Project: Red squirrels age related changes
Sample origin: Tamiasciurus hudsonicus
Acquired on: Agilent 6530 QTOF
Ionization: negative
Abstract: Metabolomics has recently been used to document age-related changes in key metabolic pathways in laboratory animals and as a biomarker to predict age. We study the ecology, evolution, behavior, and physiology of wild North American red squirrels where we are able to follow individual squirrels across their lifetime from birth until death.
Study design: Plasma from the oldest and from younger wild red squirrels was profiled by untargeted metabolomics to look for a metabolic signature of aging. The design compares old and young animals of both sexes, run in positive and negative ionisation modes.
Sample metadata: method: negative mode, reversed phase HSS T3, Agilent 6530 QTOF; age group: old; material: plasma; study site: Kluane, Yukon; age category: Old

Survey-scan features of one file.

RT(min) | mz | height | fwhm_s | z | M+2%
0.98 | 300.019 | 1.6e3 | 6 | - | -
0.99 | 175.028 | 5.8e3 | 3 | - | -
0.99 | 270.091 | 5.2e3 | 5 | - | -
0.99 | 186.045 | 4.0e3 | 3 | - | -
0.99 | 292.085 | 2.1e3 | 6 | - | -
0.99 | 328.925 | 2.0e3 | 4 | - | -
0.99 | 371.015 | 1.6e3 | 2 | - | -
1.00 | 126.998 | 7.4e3 | 5 | - | -
1.00 | 335.049 | 6.3e3 | 3 | - | -
1.00 | 325.017 | 4.7e3 | 4 | - | -
1.00 | 354.932 | 2.7e3 | 4 | - | -
1.00 | 270.962 | 7.0e3 | 3 | - | -
1.00 | 416.057 | 2.1e3 | 4 | - | -
1.00 | 229.081 | 2.1e3 | 5 | - | -
1.01 | 332.950 | 1.1e4 | 5 | 1 | -
1.01 | 381.030 | 9.6e3 | 4 | 1 | -
1.01 | 130.050 | 8.2e3 | 3 | - | -
1.01 | 448.992 | 6.0e3 | 7 | 1 | -
1.01 | 250.976 | 5.5e3 | 10 | - | -
1.02 | 500.980 | 2.3e3 | 4 | - | -
1.02 | 782.951 | 2.0e3 | 6 | 1 | -
1.02 | 442.982 | 1.8e3 | 5 | - | -
1.03 | 546.961 | 8.6e3 | 6 | 1 | 14
1.03 | 663.002 | 3.4e3 | 6 | 1 | 10
1.03 | 595.040 | 2.0e3 | 3 | 1 | 31
1.04 | 855.029 | 6.4e3 | 4 | 1 | 16
1.04 | 194.928 | 3.2e3 | 14 | - | -
1.04 | 996.959 | 2.2e3 | 5 | 1 | -
1.04 | 656.992 | 1.8e3 | 5 | - | -
1.05 | 738.987 | 1.0e4 | 4 | 1 | 13
1.05 | 760.968 | 8.2e3 | 5 | 1 | 15
1.05 | 644.928 | 6.7e3 | 6 | 1 | 20
1.05 | 421.001 | 5.0e3 | 5 | - | -
1.05 | 635.008 | 3.5e3 | 4 | 1 | 25
1.05 | 877.009 | 2.8e3 | 5 | 1 | 21
1.05 | 833.046 | 2.7e3 | 4 | 1 | -
1.05 | 613.020 | 2.5e3 | 5 | - | -
1.05 | 540.950 | 2.4e3 | 5 | - | -
1.05 | 974.976 | 2.3e3 | 4 | - | -
1.05 | 436.970 | 2.2e3 | 4 | - | -
1.05 | 754.958 | 1.8e3 | 4 | - | -
1.05 | 216.909 | 8.3e3 | 26 | - | -
1.05 | 289.989 | 4.6e3 | 6 | - | -
1.05 | 213.002 | 4.3e3 | 6 | - | -
1.05 | 435.959 | 4.1e3 | 5 | - | -
1.05 | 880.920 | 2.3e3 | 5 | 1 | 26
1.05 | 550.869 | 2.1e3 | 7 | - | -
1.06 | 430.919 | 1.0e4 | 6 | - | -
1.06 | 666.909 | 4.4e3 | 6 | 1 | 18
1.06 | 518.963 | 1.9e3 | 5 | 1 | -
1.07 | 336.859 | 1.8e3 | 16 | - | -
1.09 | 85.030 | 2.7e3 | 16 | - | -
1.09 | 354.935 | 2.3e3 | 5 | - | -
1.09 | 568.943 | 1.8e3 | 4 | - | -
1.10 | 353.010 | 3.8e3 | 4 | - | -
1.10 | 99.008 | 3.0e3 | 4 | - | -
1.10 | 452.900 | 2.4e3 | 6 | - | -
1.10 | 272.960 | 2.3e3 | 5 | - | -
1.10 | 174.978 | 1.1e4 | 5 | 1 | 34
1.10 | 229.032 | 4.4e3 | 4 | - | -
1.10 | 185.007 | 3.8e3 | 5 | - | -
1.10 | 294.929 | 2.2e3 | 3 | - | -
1.10 | 277.860 | 1.9e3 | 4 | - | -
1.10 | 374.990 | 1.9e3 | 5 | - | -
1.10 | 279.859 | 1.7e3 | 3 | - | -
1.11 | 258.950 | 4.8e3 | 4 | - | -
1.11 | 356.921 | 2.1e3 | 4 | - | -
1.11 | 196.959 | 2.0e3 | 5 | - | -
1.12 | 280.931 | 1.8e3 | 4 | - | -
1.12 | 171.010 | 1.7e3 | 4 | - | -
1.13 | 147.029 | 1.1e4 | 5 | - | -
1.13 | 142.051 | 3.1e3 | 6 | - | -
1.13 | 206.049 | 1.7e3 | 4 | - | -
1.14 | 201.035 | 1.7e3 | 7 | - | -
1.16 | 154.918 | 4.8e3 | 35 | - | -
1.16 | 238.892 | 2.5e3 | 7 | - | -
1.16 | 186.929 | 1.6e3 | 13 | - | -
1.17 | 205.036 | 6.2e3 | 6 | - | -
1.18 | 195.810 | 8.0e3 | 11 | - | -
1.18 | 164.947 | 7.3e3 | 13 | - | -
1.19 | 197.807 | 9.8e3 | 11 | - | -
1.19 | 199.804 | 4.7e3 | 10 | - | -
1.19 | 167.033 | 3.9e3 | 4 | - | -
1.20 | 159.065 | 4.3e3 | 7 | - | -
1.20 | 250.000 | 2.2e3 | 8 | - | -
1.20 | 213.889 | 1.7e3 | 12 | - | -
1.21 | 248.997 | 5.4e3 | 7 | - | -
1.22 | 247.985 | 7.0e3 | 5 | - | -
1.22 | 133.050 | 6.0e3 | 13 | 1 | -
1.22 | 185.994 | 5.3e3 | 5 | - | -
1.22 | 308.097 | 3.4e3 | 6 | 1 | -
1.22 | 288.881 | 2.3e3 | 6 | - | -
1.22 | 389.103 | 1.9e3 | 5 | - | -
1.22 | 290.880 | 1.9e3 | 5 | - | -
1.23 | 196.023 | 3.7e3 | 5 | - | -
1.23 | 396.115 | 3.3e3 | 5 | - | -
1.23 | 145.056 | 3.2e3 | 11 | - | -
1.23 | 188.000 | 2.3e3 | 7 | - | -
1.23 | 164.012 | 2.0e3 | 5 | - | -
1.23 | 372.103 | 1.9e3 | 4 | - | -
1.24 | 73.030 | 7.7e3 | 4 | - | -
1.25 | 280.055 | 2.2e3 | 5 | - | -
1.26 | 381.141 | 3.2e3 | 5 | - | -
1.26 | 195.043 | 2.3e3 | 10 | - | -
1.26 | 389.108 | 2.1e3 | 10 | - | -
1.26 | 288.991 | 1.8e3 | 4 | - | -
1.27 | 208.981 | 4.8e3 | 4 | 1 | 21
1.27 | 71.014 | 2.0e3 | 5 | - | -
1.27 | 174.076 | 2.0e3 | 9 | - | -
1.27 | 234.952 | 1.6e3 | 4 | - | -
1.28 | 231.097 | 1.8e3 | 10 | - | -
1.30 | 160.061 | 5.5e3 | 5 | - | -
1.30 | 270.975 | 4.4e3 | 5 | - | -
1.30 | 187.001 | 2.4e3 | 5 | - | -
1.30 | 118.941 | 2.0e3 | 6 | - | -
1.30 | 419.105 | 1.7e3 | 6 | - | -
1.30 | 155.016 | 1.7e3 | 5 | - | -
1.30 | 221.007 | 2.2e3 | 9 | - | -
1.30 | 193.019 | 1.8e3 | 12 | - | -
1.30 | 125.020 | 1.7e3 | 6 | - | -
1.32 | 193.069 | 2.9e3 | 5 | - | -
1.32 | 159.030 | 2.1e3 | 7 | - | -
1.32 | 240.024 | 2.1e3 | 6 | - | -
1.32 | 357.975 | 2.0e3 | 8 | - | -
1.33 | 300.015 | 6.5e3 | 8 | - | -
1.33 | 238.025 | 6.1e3 | 9 | - | -
1.33 | 295.101 | 2.7e3 | 6 | - | -
1.33 | 216.093 | 2.3e3 | 6 | - | -
1.33 | 240.022 | 2.3e3 | 4 | - | -
1.33 | 239.023 | 2.3e3 | 8 | - | -
1.33 | 441.084 | 2.0e3 | 8 | - | -
1.34 | 424.135 | 9.8e3 | 4 | 1 | 8
1.34 | 383.121 | 7.3e3 | 5 | 1 | -
1.34 | 248.053 | 7.3e3 | 12 | 1 | -
1.34 | 216.041 | 4.8e3 | 11 | - | -
1.34 | 360.128 | 3.9e3 | 8 | - | -
1.34 | 137.034 | 2.4e3 | 6 | - | -
1.34 | 470.128 | 2.3e3 | 6 | 1 | -
1.35 | 257.027 | 8.7e3 | 3 | - | -
1.35 | 320.074 | 4.4e3 | 3 | - | -
1.35 | 342.054 | 3.4e3 | 4 | 1 | -
1.35 | 176.974 | 2.8e3 | 5 | - | -
1.35 | 425.134 | 2.6e3 | 4 | 1 | -
1.35 | 218.040 | 2.1e3 | 5 | - | -
1.35 | 285.061 | 2.1e3 | 4 | - | -
1.35 | 357.979 | 1.7e3 | 3 | - | -
1.35 | 73.029 | 9.2e3 | 5 | - | -
1.35 | 174.976 | 9.0e3 | 5 | - | -
1.35 | 385.100 | 7.0e3 | 5 | 1 | -
1.35 | 175.020 | 4.2e3 | 4 | - | -
1.35 | 185.007 | 3.9e3 | 5 | - | -
1.35 | 220.064 | 2.6e3 | 5 | - | -
1.36 | 407.082 | 5.3e3 | 4 | 1 | -
1.36 | 229.034 | 2.3e3 | 3 | - | -
1.36 | 99.007 | 2.0e3 | 5 | - | -
1.37 | 361.088 | 4.0e3 | 6 | - | -
1.38 | 147.063 | 4.6e3 | 10 | 1 | -
1.38 | 405.113 | 2.5e3 | 5 | - | -
1.39 | 289.066 | 9.2e3 | 6 | 1 | -
1.39 | 341.029 | 5.2e3 | 7 | - | -
1.39 | 333.088 | 2.3e3 | 6 | - | -
1.39 | 244.068 | 1.9e3 | 9 | - | -
1.40 | 205.035 | 1.1e4 | 7 | - | -
1.40 | 633.126 | 4.5e3 | 5 | 1 | -
1.40 | 655.107 | 2.6e3 | 5 | 1 | -
1.40 | 709.112 | 2.3e3 | 4 | - | -
1.40 | 379.086 | 2.2e3 | 20 | - | -
1.40 | 511.141 | 2.1e3 | 6 | 1 | -
1.40 | 260.024 | 9.8e3 | 5 | - | -
1.40 | 190.047 | 4.6e3 | 3 | - | -
1.40 | 347.108 | 3.2e3 | 3 | - | -
1.41 | 222.990 | 5.4e3 | 13 | - | -
1.42 | 159.065 | 3.9e3 | 5 | - | -
1.42 | 208.973 | 1.7e3 | 7 | - | -
1.43 | 133.049 | 9.6e3 | 5 | 1 | -
1.43 | 203.055 | 3.2e3 | 7 | - | -
1.43 | 155.033 | 2.8e3 | 6 | - | -
1.43 | 204.086 | 2.3e3 | 7 | - | -
1.43 | 357.098 | 2.0e3 | 6 | - | -
1.43 | 319.066 | 1.8e3 | 13 | - | -
1.44 | 227.069 | 1.7e3 | 5 | - | -
1.45 | 147.029 | 8.0e3 | 5 | - | -
1.45 | 444.982 | 2.1e3 | 11 | - | -
1.45 | 432.125 | 2.0e3 | 7 | - | -
1.45 | 357.092 | 1.9e3 | 14 | - | -
1.45 | 326.036 | 1.7e3 | 19 | - | -
1.45 | 195.045 | 2.6e3 | 5 | - | -
1.45 | 382.991 | 1.9e3 | 7 | - | -
1.46 | 202.072 | 2.4e3 | 5 | - | -
1.46 | 197.027 | 2.2e3 | 4 | - | -
1.46 | 273.071 | 1.6e3 | 6 | - | -
1.47 | 142.050 | 8.3e3 | 5 | - | -
1.50 | 173.009 | 9.3e3 | 6 | 1 | -
1.50 | 310.097 | 4.5e3 | 5 | - | -
1.50 | 162.996 | 2.6e3 | 17 | - | -
1.50 | 157.019 | 2.1e3 | 4 | - | -
1.50 | 129.019 | 8.9e3 | 5 | - | -
1.50 | 145.057 | 5.3e3 | 7 | - | -
1.50 | 188.003 | 3.2e3 | 9 | - | -
1.50 | 167.034 | 2.7e3 | 5 | - | -
